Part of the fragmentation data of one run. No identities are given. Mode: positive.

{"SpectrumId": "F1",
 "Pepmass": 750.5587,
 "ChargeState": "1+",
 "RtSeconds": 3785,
 "mz": [732.7232,713.8722,705.2914,703.8343,689.2914,677.0355,673.6324,633.2840,590.8671,585.2049,584.1265,579.2004,563.8878,524.1693,503.1242,486.1374,451.4603,431.9152,431.0411,390.1653,385.1248,364.4494],
 "relInt": [100,13,13,26,17,13,29,15,19,18,43,16,16,48,14,15,14,29,14,15,29,21]}

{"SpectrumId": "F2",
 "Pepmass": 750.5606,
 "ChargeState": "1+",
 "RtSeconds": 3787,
 "mz": [733.1171,732.4783,729.7809,718.3708,715.0104,707.8980,705.1732,704.0365,692.0966,687.4081,663.0892,658.2042,633.3585,621.7988,621.2347,584.2521,583.7506,566.2792,562.2009,526.2142,390.3700,272.2871],
 "relInt": [26,100,9,12,20,26,15,83,11,32,50,15,10,10,18,31,18,10,24,12,14,9]}

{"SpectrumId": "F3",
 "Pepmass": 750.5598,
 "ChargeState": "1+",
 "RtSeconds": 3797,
 "mz": [732.4350,715.3566,714.3821,709.2040,705.3143,704.5229,703.8687,692.2922,669.2151,663.2145,641.7203,633.1378,613.5345,584.9460,584.0558,535.0363,524.1764,463.5460,390.1753,364.1907,358.1076,331.1296],
 "relInt": [46,9,7,7,14,18,54,9,7,21,8,8,10,9,100,11,16,12,12,18,8,7]}

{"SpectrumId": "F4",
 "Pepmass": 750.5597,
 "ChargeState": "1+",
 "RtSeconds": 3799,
 "mz": [735.8873,733.0865,732.5593,704.9963,697.5771,687.3901,670.1926,667.8703,663.2108,609.3430,603.7932,601.3994,585.1336,584.1693,573.5458,562.0278,551.4636,495.1064,415.1159,390.0986,342.9571,253.8694],
 "relInt": [22,25,63,20,38,21,17,18,21,29,17,35,17,100,18,17,15,17,16,52,15,22]}

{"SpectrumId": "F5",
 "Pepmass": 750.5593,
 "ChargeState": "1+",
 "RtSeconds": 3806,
 "mz": [741.8694,732.4427,720.8888,705.2041,704.4136,703.6215,690.7208,681.8038,663.0587,651.2986,644.0112,639.1241,638.4412,635.9740,584.0582,562.0396,547.2966,432.8232,425.4046,369.0519,250.8780,227.2105],
 "relInt": [24,100,12,15,37,52,13,16,17,12,19,13,18,13,75,14,13,27,21,12,12,23]}

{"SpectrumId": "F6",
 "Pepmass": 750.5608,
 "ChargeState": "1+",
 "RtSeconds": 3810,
 "mz": [732.3209,729.8776,709.1589,706.5278,703.9097,669.0318,664.2825,662.9754,651.2838,641.2812,639.7982,628.9505,614.5850,584.2427,574.1385,564.5374,562.0496,538.0916,445.6645,416.0392,390.0867,302.8775],
 "relInt": [30,29,45,16,100,16,20,75,15,15,22,15,24,29,19,18,21,63,27,18,24,31]}

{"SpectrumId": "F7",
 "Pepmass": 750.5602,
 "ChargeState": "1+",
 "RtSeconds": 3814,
 "mz": [732.5586,731.6784,719.5342,715.3255,714.4408,704.9448,704.2222,703.5401,693.2153,663.0735,621.1562,609.1219,607.0807,584.0724,581.4654,524.2697,521.0291,496.5353,461.2933,434.2003,309.1353,283.9507],
 "relInt": [100,16,17,11,13,32,23,18,10,29,27,11,30,30,12,20,11,11,12,10,17,11]}

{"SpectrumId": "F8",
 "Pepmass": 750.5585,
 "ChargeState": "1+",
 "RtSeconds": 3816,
 "mz": [733.2585,732.3854,716.2510,704.7382,704.0859,691.7219,671.4584,663.3379,650.9935,633.0370,584.8032,584.2547,583.1195,545.5781,511.2010,506.4495,494.0341,437.1998,414.7930,391.8771,390.1935,358.9465],
 "relInt": [37,65,21,20,100,15,8,11,20,16,12,26,14,16,14,11,10,9,10,13,18,11]}

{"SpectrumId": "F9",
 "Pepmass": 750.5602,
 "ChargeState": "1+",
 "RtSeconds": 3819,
 "mz": [732.3317,718.0040,714.2233,711.8627,710.2091,704.9370,703.9617,659.2119,655.3229,651.3469,646.2005,607.3750,584.0964,557.0499,554.8732,553.3649,540.0437,517.6945,477.0239,390.2307,291.2052,266.1265],
 "relInt": [100,38,16,15,11,37,47,11,25,16,18,16,65,16,14,16,17,17,19,38,11,14]}

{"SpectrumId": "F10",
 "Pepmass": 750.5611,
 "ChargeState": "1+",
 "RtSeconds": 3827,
 "mz": [732.9810,732.2220,716.4658,712.6172,703.8356,697.3768,690.2852,687.5822,663.1588,652.2135,642.9521,601.2598,591.3334,584.4891,537.4559,507.3333,503.1935,502.4167,424.9565,335.2178,300.9167,288.8672],
 "relInt": [39,34,19,17,100,11,10,18,15,9,9,18,7,16,13,6,19,5,9,11,6,18]}

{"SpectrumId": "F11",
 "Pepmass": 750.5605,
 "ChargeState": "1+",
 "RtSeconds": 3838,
 "mz": [741.5763,732.5284,729.5789,714.5837,706.5833,705.0797,703.8646,663.0637,661.0429,638.3627,615.1973,607.0485,594.7751,586.2959,585.3419,562.1658,531.7198,523.8519,522.5273,405.2216,390.1548,364.1134],
 "relInt": [36,95,25,24,26,52,61,34,18,17,21,21,19,15,31,26,18,24,24,15,100,17]}

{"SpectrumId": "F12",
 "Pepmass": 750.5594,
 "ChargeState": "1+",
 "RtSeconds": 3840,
 "mz": [732.2915,731.7057,730.2062,715.8670,713.8719,711.8525,704.0291,701.1503,688.3623,687.2031,662.8558,639.6301,621.5422,609.1312,584.1003,577.3742,568.1118,556.8635,555.2818,425.1199,414.4216,390.3131],
 "relInt": [100,13,21,9,11,24,47,34,13,26,24,10,10,9,48,16,10,9,9,11,19,34]}

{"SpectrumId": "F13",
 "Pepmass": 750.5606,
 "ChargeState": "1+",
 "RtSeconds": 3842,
 "mz": [733.7208,732.5687,713.8668,705.3315,704.7914,703.8058,690.3824,687.2224,642.6332,633.7770,633.0426,609.5292,584.1832,578.3442,572.5295,559.5339,524.3241,432.7061,387.2202,364.2797,348.2768,317.1289],
 "relInt": [21,100,27,68,13,68,12,17,11,13,10,13,27,16,11,11,17,12,24,11,14,11]}

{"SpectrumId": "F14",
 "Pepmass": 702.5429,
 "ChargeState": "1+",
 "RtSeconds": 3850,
 "mz": [684.8210,684.0994,676.2932,654.5951,597.0302,586.0496,573.1749,545.0338,524.2781,429.1148,390.0411,364.1709,339.1837,221.2061],
 "relInt": [5,21,4,4,6,4,7,4,12,8,28,100,20,5]}

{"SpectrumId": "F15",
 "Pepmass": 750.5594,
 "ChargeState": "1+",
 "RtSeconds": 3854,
 "mz": [733.1198,732.4436,716.5685,715.1063,709.3736,705.2341,703.8308,686.9456,654.5490,649.2923,647.7468,628.3149,615.4059,584.1704,532.9559,495.1201,461.9426,434.2919,428.3161,398.3672,390.1960,336.2015],
 "relInt": [18,100,17,25,12,19,56,13,9,10,19,22,22,33,8,12,20,7,42,10,43,11]}

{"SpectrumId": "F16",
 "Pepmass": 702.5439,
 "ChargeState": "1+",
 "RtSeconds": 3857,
 "mz": [685.2133,684.3960,683.7806,660.9619,524.0192,390.0645,364.0803,339.1970,313.0092,297.0780,266.1408],
 "relInt": [8,14,7,5,8,29,100,14,5,4,21]}

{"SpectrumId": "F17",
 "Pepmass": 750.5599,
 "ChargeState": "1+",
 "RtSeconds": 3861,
 "mz": [733.3606,729.7427,726.7811,715.1797,713.9999,705.2117,703.8324,692.8677,691.0574,690.2178,675.1667,663.2131,614.9659,613.3588,584.1104,554.2925,524.1754,523.6233,478.1667,350.1209,318.8046,291.0403],
 "relInt": [33,29,16,28,32,12,100,20,18,20,13,58,15,18,73,11,31,11,13,16,25,16]}

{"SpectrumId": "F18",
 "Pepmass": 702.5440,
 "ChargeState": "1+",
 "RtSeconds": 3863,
 "mz": [685.0352,684.1946,655.8885,643.1978,572.4459,527.7985,428.8657,390.0526,364.2345,350.3667,339.0579,308.9935,266.2211],
 "relInt": [9,18,17,4,4,5,4,37,100,5,11,5,9]}

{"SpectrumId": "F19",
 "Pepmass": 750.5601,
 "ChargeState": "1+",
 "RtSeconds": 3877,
 "mz": [734.2923,732.9954,732.1439,730.1778,726.9625,717.0349,704.4228,703.8893,691.9605,638.4734,632.8798,629.2005,596.9912,585.0385,584.0439,576.9417,558.3760,513.2966,437.1309,425.0495,291.0355,270.7343],
 "relInt": [13,63,54,53,17,21,29,100,15,18,16,23,20,16,29,17,14,14,18,13,15,28]}

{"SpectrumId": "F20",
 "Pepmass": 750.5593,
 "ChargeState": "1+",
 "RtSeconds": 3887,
 "mz": [732.3837,728.4526,721.1381,714.8394,705.1712,704.0891,686.7956,677.2502,663.2042,638.8334,632.2058,625.0401,620.0504,600.9500,583.9722,565.5568,522.9167,483.6912,449.2702,430.7827,363.9640,353.0410],
 "relInt": [50,15,14,27,39,100,25,20,13,8,9,16,12,13,47,13,8,20,13,11,17,12]}

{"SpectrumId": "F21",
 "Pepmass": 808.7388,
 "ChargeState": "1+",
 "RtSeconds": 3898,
 "mz": [791.5424,790.7706,788.9215,745.3644,710.1580,690.6475,688.0419,679.2261,673.1310,591.4305,577.1190,563.2550,549.2552,545.9496,537.2902,525.2031,521.2972,509.2251,468.1950,428.6964],
 "relInt": [12,26,9,7,10,14,8,6,5,15,5,100,68,7,60,8,32,66,5,6]}

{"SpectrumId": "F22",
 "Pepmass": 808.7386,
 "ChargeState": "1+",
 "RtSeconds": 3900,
 "mz": [791.3419,790.6457,789.4766,774.5815,765.3345,749.2177,723.6964,721.5364,687.8417,653.2512,591.2341,563.4290,551.2476,549.2924,546.2665,537.3095,535.2670,534.3679,523.4539,521.3236,520.0390,509.2809],
 "relInt": [35,29,32,15,11,10,11,13,10,12,21,94,10,94,38,100,24,11,10,36,9,87]}

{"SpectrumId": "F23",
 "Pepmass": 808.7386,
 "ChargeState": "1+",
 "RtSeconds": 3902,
 "mz": [791.5162,790.5443,789.3898,727.2380,710.4620,674.5121,618.6100,591.1284,563.3712,549.1729,547.3112,545.6547,537.3658,535.1541,524.4651,521.2753,509.3232,488.1719],
 "relInt": [4,10,6,6,5,5,4,10,75,58,10,4,65,18,5,26,100,6]}

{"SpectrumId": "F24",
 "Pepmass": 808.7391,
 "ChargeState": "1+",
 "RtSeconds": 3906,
 "mz": [790.6371,789.9036,774.8814,763.4474,721.1600,704.3678,677.5009,640.5596,591.3679,574.2784,563.1896,549.2655,546.0634,537.2991,535.4252,524.8940,522.0755,521.4059,509.3251,508.5461,481.2056,451.2396],
 "relInt": [15,7,7,5,10,6,7,5,5,5,98,69,9,69,20,9,7,42,100,6,5,9]}

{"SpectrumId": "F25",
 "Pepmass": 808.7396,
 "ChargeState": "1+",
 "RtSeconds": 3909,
 "mz": [791.4337,745.0853,623.2991,591.4106,577.5874,577.0330,563.1489,549.3651,547.3202,546.2878,537.1777,535.3488,524.1847,523.4329,521.5428,521.0023,509.2198,490.9064],
 "relInt": [13,6,6,5,15,13,65,63,5,7,58,48,5,6,15,11,100,5]}

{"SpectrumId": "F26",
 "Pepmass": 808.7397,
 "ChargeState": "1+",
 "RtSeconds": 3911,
 "mz": [790.7012,761.4505,688.9830,675.6964,639.5392,620.3040,591.2530,577.2926,565.7791,563.2921,551.8019,549.4442,545.8753,537.1997,535.3853,534.8145,523.5249,521.2269,509.2639,481.1766],
 "relInt": [35,5,7,4,4,4,8,36,4,95,14,49,5,58,46,13,4,29,100,5]}

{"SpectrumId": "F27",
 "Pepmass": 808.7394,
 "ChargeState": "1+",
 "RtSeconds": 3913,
 "mz": [791.3907,790.8720,789.5467,788.0488,762.1013,681.0362,618.0043,591.2770,577.3473,563.3465,562.7375,549.2759,537.2847,535.2142,524.0181,522.4553,521.3210,509.3093],
 "relInt": [17,24,5,4,6,5,6,13,16,74,14,71,48,42,6,6,38,100]}

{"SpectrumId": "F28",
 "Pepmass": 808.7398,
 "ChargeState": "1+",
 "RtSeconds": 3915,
 "mz": [791.7332,791.1338,790.3134,789.6804,591.4103,577.2471,563.3640,549.2706,546.0869,537.4622,536.9302,535.1339,523.4954,521.2978,509.3135],
 "relInt": [6,18,11,7,9,21,71,80,6,30,9,30,7,20,100]}

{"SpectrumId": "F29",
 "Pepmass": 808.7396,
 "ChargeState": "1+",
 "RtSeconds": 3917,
 "mz": [790.5638,789.9958,774.5134,770.3778,769.7938,764.1266,688.1942,687.4072,577.6094,577.1004,563.2810,552.5982,549.2753,537.2355,535.7004,535.1715,524.2980,523.3999,521.2704,509.2784],
 "relInt": [16,9,9,7,4,5,7,8,18,29,84,7,100,67,7,43,5,9,29,96]}

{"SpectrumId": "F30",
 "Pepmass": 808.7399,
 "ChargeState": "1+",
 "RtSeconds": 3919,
 "mz": [791.2944,790.6297,577.4042,563.3380,549.3435,537.3007,535.3233,524.1404,521.1386,509.2786],
 "relInt": [12,23,29,55,44,28,37,6,30,100]}

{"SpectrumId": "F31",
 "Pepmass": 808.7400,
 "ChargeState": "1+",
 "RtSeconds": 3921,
 "mz": [791.1344,790.5860,762.0144,691.2114,591.3320,577.4324,563.2910,549.3503,537.3196,535.3269,523.4597,521.3709,509.3110],
 "relInt": [20,20,5,5,8,39,74,66,33,37,4,21,100]}

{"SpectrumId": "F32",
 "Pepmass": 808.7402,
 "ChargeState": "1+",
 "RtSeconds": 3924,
 "mz": [791.1656,790.5245,789.7302,728.2061,591.3599,577.3552,565.3833,563.2625,549.1561,546.0127,537.3585,535.1374,524.1710,523.4088,522.5784,521.3279,509.2640],
 "relInt": [13,19,8,5,9,44,5,67,54,7,34,65,7,4,4,22,100]}

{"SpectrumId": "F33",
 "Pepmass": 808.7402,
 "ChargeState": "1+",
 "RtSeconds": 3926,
 "mz": [791.4577,790.6104,790.0828,747.6598,591.3421,577.1481,563.2632,549.3056,537.3635,535.3707,521.2274,509.3533],
 "relInt": [11,5,6,4,5,40,52,58,39,52,26,100]}

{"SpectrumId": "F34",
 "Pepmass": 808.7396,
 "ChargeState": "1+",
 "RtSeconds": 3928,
 "mz": [791.5923,791.0201,790.4765,591.3331,577.2409,563.1988,549.4493,548.9388,546.2050,537.3115,535.2819,524.3741,521.2352,509.2321],
 "relInt": [11,10,4,5,31,48,35,13,5,32,44,5,21,100]}

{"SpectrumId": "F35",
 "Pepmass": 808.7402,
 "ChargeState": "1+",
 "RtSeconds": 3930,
 "mz": [791.6391,791.0685,790.3154,789.6157,758.6666,748.8651,591.3660,577.2421,563.2455,549.2098,547.3116,537.2469,535.2325,521.1097,509.2491],
 "relInt": [7,18,6,5,5,5,9,47,69,75,7,49,66,25,100]}

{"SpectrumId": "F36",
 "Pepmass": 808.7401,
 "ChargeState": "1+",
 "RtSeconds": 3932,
 "mz": [791.4001,790.7068,790.0342,761.7665,577.4270,576.6864,563.2519,549.3821,548.8652,537.3734,535.1779,524.0952,522.3899,521.2869,509.2283],
 "relInt": [14,13,11,4,47,9,74,54,6,46,50,7,4,33,100]}

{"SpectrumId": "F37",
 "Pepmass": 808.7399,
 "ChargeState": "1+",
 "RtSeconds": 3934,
 "mz": [791.4660,577.1910,563.2361,549.1714,537.3144,535.3245,523.4212,521.2570,509.7110,509.1747],
 "relInt": [16,36,69,53,29,44,6,25,4,100]}

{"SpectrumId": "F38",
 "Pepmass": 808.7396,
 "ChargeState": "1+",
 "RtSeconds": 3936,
 "mz": [791.0594,739.9407,591.3766,577.2820,565.2836,563.2099,549.1863,537.2546,535.3340,534.8136,521.3727,509.2050],
 "relInt": [23,5,6,30,4,70,48,46,44,6,14,100]}

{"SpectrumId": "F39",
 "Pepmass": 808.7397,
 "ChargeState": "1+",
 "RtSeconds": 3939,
 "mz": [791.4039,790.7346,789.8542,787.9810,591.3912,577.4489,576.8648,563.2104,549.3185,537.2143,535.2672,521.2823,509.1745],
 "relInt": [5,9,5,5,6,30,6,77,57,58,50,39,100]}

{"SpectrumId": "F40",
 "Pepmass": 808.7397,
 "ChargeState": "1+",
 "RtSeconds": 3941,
 "mz": [791.6179,791.0679,790.0971,721.4449,591.3430,577.2639,563.1922,549.1966,546.1617,537.2279,535.3600,523.6072,521.3159,509.2450],
 "relInt": [5,18,10,5,12,48,72,88,5,55,67,14,44,100]}

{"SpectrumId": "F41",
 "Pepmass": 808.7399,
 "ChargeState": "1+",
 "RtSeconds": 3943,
 "mz": [791.5153,790.9739,577.1927,563.2030,549.7765,549.2486,537.3530,535.2592,523.5383,521.3277,509.1934],
 "relInt": [8,7,38,43,4,55,61,50,5,29,100]}

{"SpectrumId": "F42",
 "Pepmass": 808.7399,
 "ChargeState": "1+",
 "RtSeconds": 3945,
 "mz": [791.0684,591.3249,577.2239,565.1151,563.2425,549.2141,537.2170,535.2269,521.1890,509.2433],
 "relInt": [12,13,49,6,70,80,87,66,34,100]}

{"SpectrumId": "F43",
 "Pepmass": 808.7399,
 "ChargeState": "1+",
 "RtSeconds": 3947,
 "mz": [791.3899,761.8570,591.2925,577.3324,576.6773,563.2673,549.2291,537.2395,535.2411,521.2267,509.2202],
 "relInt": [14,6,4,36,6,63,56,64,56,38,100]}

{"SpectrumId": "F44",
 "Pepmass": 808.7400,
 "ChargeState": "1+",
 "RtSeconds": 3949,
 "mz": [791.3864,688.0569,591.3990,577.3083,563.2278,549.3250,546.0533,537.2452,535.2332,523.4408,521.1805,509.2333,495.4095],
 "relInt": [14,5,7,40,76,60,6,73,74,4,34,100,5]}

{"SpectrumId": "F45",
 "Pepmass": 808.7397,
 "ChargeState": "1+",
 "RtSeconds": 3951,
 "mz": [791.2098,790.4949,755.5280,577.3483,565.3676,563.2188,549.2302,546.1620,537.2315,535.2039,521.3081,509.1841,495.3393],
 "relInt": [24,16,6,55,6,80,66,5,100,83,44,90,7]}

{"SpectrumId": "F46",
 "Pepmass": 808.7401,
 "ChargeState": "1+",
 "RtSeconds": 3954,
 "mz": [791.2139,591.3481,577.3502,563.2366,549.2620,537.7175,537.1862,535.2441,521.2975,509.3726],
 "relInt": [7,11,55,92,81,9,81,100,37,90]}

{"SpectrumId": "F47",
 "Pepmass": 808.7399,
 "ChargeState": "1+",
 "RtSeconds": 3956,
 "mz": [791.2336,591.3199,577.1963,563.2411,549.2749,537.2541,535.3587,524.1903,521.2156,509.8044,509.2279,507.3487],
 "relInt": [32,11,38,82,57,100,78,4,51,5,89,4]}

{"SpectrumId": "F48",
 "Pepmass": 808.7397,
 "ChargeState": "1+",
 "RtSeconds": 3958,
 "mz": [790.8975,591.4454,577.3090,563.2155,549.1981,537.2283,535.2244,521.1931,509.1674],
 "relInt": [16,5,34,72,61,100,73,50,82]}

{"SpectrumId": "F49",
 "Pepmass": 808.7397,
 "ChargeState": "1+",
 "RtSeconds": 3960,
 "mz": [790.9926,761.6934,577.3876,565.3940,563.2566,549.3300,537.2780,535.2271,521.3156,509.2552],
 "relInt": [20,6,38,13,71,70,100,59,52,77]}

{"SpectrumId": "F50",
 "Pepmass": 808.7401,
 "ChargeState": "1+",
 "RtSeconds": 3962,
 "mz": [791.3424,790.6430,790.0336,591.2407,577.2822,563.2175,549.2642,537.2521,535.2433,521.1654,509.3601,508.6615,495.3264],
 "relInt": [14,10,6,5,35,57,71,100,81,39,98,7,8]}

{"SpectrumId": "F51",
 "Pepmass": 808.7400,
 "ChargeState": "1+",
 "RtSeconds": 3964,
 "mz": [791.6176,790.9708,772.7432,761.9094,691.1243,577.1478,565.4435,563.3414,561.9053,549.2509,546.1574,537.2765,535.2292,521.2329,509.2778],
 "relInt": [7,9,4,11,4,26,6,67,6,65,5,100,63,43,76]}

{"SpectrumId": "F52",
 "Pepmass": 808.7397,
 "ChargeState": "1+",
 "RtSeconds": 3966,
 "mz": [791.3200,790.6028,577.4033,565.2345,563.2473,549.2517,537.4142,536.8603,535.2386,534.6840,523.2336,521.3065,509.2676,508.4868,495.2951],
 "relInt": [15,5,23,10,54,61,100,20,77,6,10,46,54,4,9]}

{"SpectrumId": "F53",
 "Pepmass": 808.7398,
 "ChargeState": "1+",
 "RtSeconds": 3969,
 "mz": [791.4438,790.6966,751.1390,591.4584,577.2278,565.2549,563.3389,549.3488,537.2424,535.2879,523.3386,521.3168,509.1850,507.4145],
 "relInt": [20,8,5,5,22,12,38,59,100,70,5,32,58,6]}

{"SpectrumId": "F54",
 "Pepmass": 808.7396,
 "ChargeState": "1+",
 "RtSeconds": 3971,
 "mz": [791.1060,790.2905,591.2728,577.3201,565.3654,563.2227,549.2355,537.2740,535.3430,523.2329,521.2010,509.2813,507.3727,358.8528],
 "relInt": [36,5,5,21,16,60,45,100,62,6,41,55,4,4]}

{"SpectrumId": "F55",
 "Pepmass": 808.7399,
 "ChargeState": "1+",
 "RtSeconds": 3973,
 "mz": [791.1786,687.9338,591.3661,577.2745,565.3223,563.2237,549.1917,537.2592,535.3713,523.3802,521.2060,509.2385,507.4261],
 "relInt": [13,6,5,37,14,75,88,100,95,10,66,68,6]}

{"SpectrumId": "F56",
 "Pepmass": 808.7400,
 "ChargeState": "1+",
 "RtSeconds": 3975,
 "mz": [791.4971,790.8086,790.2559,577.3120,565.3795,563.3250,549.2491,546.1993,537.1859,535.3066,523.1969,521.3376,509.1803,495.4140],
 "relInt": [29,6,11,16,14,44,40,5,100,45,6,50,35,4]}

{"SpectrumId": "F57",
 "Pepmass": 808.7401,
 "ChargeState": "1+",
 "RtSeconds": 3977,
 "mz": [790.8117,790.1357,689.2575,577.4887,576.9812,565.3547,563.3094,549.3135,546.2928,537.2458,535.3221,521.1805,509.3971,508.7609,495.3315],
 "relInt": [13,6,5,13,7,16,34,30,5,100,62,37,32,6,11]}

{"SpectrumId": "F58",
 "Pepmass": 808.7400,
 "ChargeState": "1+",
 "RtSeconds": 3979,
 "mz": [791.1190,790.3677,761.9338,744.9974,727.5427,691.1440,675.9637,577.2399,568.2382,565.5214,565.0205,563.3304,549.7922,549.1428,537.2515,535.2451,521.3648,509.8407,509.1869,507.2791,495.3979],
 "relInt": [27,13,12,6,7,7,4,23,6,11,13,52,5,64,100,85,59,4,29,7,8]}

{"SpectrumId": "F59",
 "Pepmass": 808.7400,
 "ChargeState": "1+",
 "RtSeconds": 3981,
 "mz": [791.3301,790.1746,764.2112,761.8944,577.2147,565.2999,563.2419,549.3137,537.3284,535.2450,523.3802,521.2171,509.4016,495.2857,423.0933],
 "relInt": [12,7,4,7,12,17,39,32,100,57,6,34,22,9,4]}

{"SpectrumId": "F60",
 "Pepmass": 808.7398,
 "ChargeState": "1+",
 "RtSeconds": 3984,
 "mz": [790.9817,774.7022,577.8433,577.3036,574.9688,565.1719,563.1858,549.4722,548.9305,537.2296,535.3342,526.3315,524.3810,523.2130,521.2307,509.3622,507.5526,488.7316],
 "relInt": [20,10,5,5,4,44,51,22,14,100,63,5,5,17,31,34,6,5]}

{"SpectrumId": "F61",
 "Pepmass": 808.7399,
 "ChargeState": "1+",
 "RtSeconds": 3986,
 "mz": [791.7063,790.9841,765.8707,764.6132,761.8546,687.7985,577.3943,565.4827,563.3727,549.2928,537.2075,535.7072,535.1695,523.3270,521.1688,509.3030,507.4025],
 "relInt": [6,8,5,4,9,10,6,14,34,19,100,6,31,12,38,30,5]}

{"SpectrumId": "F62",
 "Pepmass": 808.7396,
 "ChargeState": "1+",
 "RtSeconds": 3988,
 "mz": [791.2385,790.6764,762.1340,748.2732,740.0671,577.1194,568.0552,565.3784,563.2081,550.7333,549.7947,549.1837,547.0082,546.2933,537.2364,535.2794,523.2770,521.2455,520.0021,509.4160,493.3727,449.2046],
 "relInt": [15,29,12,10,15,17,8,27,60,9,9,22,9,9,100,43,24,30,12,33,9,9]}

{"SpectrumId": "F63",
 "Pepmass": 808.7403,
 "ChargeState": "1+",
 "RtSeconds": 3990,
 "mz": [791.1320,790.4206,787.9545,727.2009,719.8672,704.9465,696.0717,691.0818,688.1794,608.5319,565.2822,563.3958,550.8068,549.2188,547.3488,537.7917,537.1028,535.2042,523.1870,521.0941,509.3708,446.9605],
 "relInt": [8,35,7,7,7,8,8,10,13,6,20,40,12,34,14,13,100,29,21,21,33,9]}

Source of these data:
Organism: Homo sapiens
Preparation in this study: Lipid extraction from cultured fibroblasts; lipidomics by LC-MS.
Run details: material: fibroblast cells; genotype: PEX11 knockdown; treatment: human cytomegalovirus infection
Title: MetaboLights MTBLS652 - GNPS Infection-Induced Peroxisome Biogenesis Is a Metabolic Strategy for Herpesvirus Replication
Tags: GNPS Metabolomics MetaboLights
MassIVE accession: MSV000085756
